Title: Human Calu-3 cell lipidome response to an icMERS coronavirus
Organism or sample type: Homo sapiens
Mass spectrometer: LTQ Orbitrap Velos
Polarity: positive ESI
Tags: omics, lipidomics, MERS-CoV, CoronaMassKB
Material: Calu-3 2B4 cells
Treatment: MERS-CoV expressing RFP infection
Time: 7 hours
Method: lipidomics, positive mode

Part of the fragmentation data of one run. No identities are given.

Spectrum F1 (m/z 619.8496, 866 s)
[610.981, 100],[602.563, 39],[574.778, 20],[511.023, 10],[575.482, 9],[601.753, 7],[603.447, 6],[418.222, 4],[593.232, 4],[510.233, 3],[419.310, 3],[593.865, 3],[611.939, 2],[401.290, 2]

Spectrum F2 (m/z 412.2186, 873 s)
[355.149, 100],[356.157, 55],[412.220, 21],[313.152, 17],[257.089, 5],[298.079, 4],[164.920, 4],[271.093, 3],[328.162, 2]

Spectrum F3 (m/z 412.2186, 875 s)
[356.119, 100],[355.139, 34],[369.279, 14],[313.148, 10],[357.193, 7],[394.340, 3],[312.217, 3]

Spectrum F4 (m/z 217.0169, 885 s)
[157.036, 100],[154.996, 98],[198.982, 90],[173.023, 72],[175.963, 31],[157.982, 30],[175.083, 25],[149.052, 22],[161.117, 11],[111.053, 9],[147.003, 8],[189.107, 7],[141.157, 7],[159.126, 6]

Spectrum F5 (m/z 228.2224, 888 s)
[211.173, 100],[193.159, 43],[210.164, 14],[166.067, 13],[191.154, 8],[192.218, 6],[128.155, 3],[165.047, 3],[133.094, 3],[136.077, 2],[133.993, 2]

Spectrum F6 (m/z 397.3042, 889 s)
[128.953, 100],[100.112, 25],[379.227, 22],[186.055, 14],[157.120, 13]

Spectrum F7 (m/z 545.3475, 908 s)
[527.334, 100],[528.376, 94],[461.161, 35],[485.311, 33],[501.291, 30],[282.212, 29],[487.474, 24],[526.731, 22],[184.091, 20],[284.297, 19],[239.213, 17],[500.253, 17],[509.249, 16],[336.814, 15]

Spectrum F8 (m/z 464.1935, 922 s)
[408.104, 100],[128.954, 23],[275.006, 19],[270.242, 18],[407.103, 17],[351.035, 15],[437.886, 12],[315.871, 12],[352.041, 12],[173.929, 9],[245.115, 9]

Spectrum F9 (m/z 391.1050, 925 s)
[335.057, 100],[160.957, 21],[148.947, 10],[279.098, 8],[306.158, 4],[373.349, 4],[241.015, 3],[167.030, 3],[178.993, 2],[113.139, 2]

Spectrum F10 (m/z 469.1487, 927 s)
[451.381, 100],[383.103, 66],[450.303, 25],[269.243, 25],[452.418, 25],[235.118, 18],[424.911, 13],[409.337, 12],[401.182, 10],[407.007, 8],[384.153, 8],[367.194, 7],[199.140, 7],[408.291, 6]

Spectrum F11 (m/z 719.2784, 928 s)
[710.496, 100],[674.302, 75],[701.837, 73],[610.495, 43],[702.582, 38],[675.020, 38],[418.353, 26],[693.054, 24],[510.185, 21],[401.286, 18],[602.349, 15],[419.368, 13],[665.369, 11],[601.325, 8]

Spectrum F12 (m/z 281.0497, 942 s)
[263.222, 100],[245.202, 41],[264.218, 36],[246.267, 14],[165.102, 5],[221.102, 4],[151.085, 4],[155.109, 3],[122.981, 3],[179.062, 3],[109.031, 3],[141.051, 2],[95.081, 2],[149.038, 2]
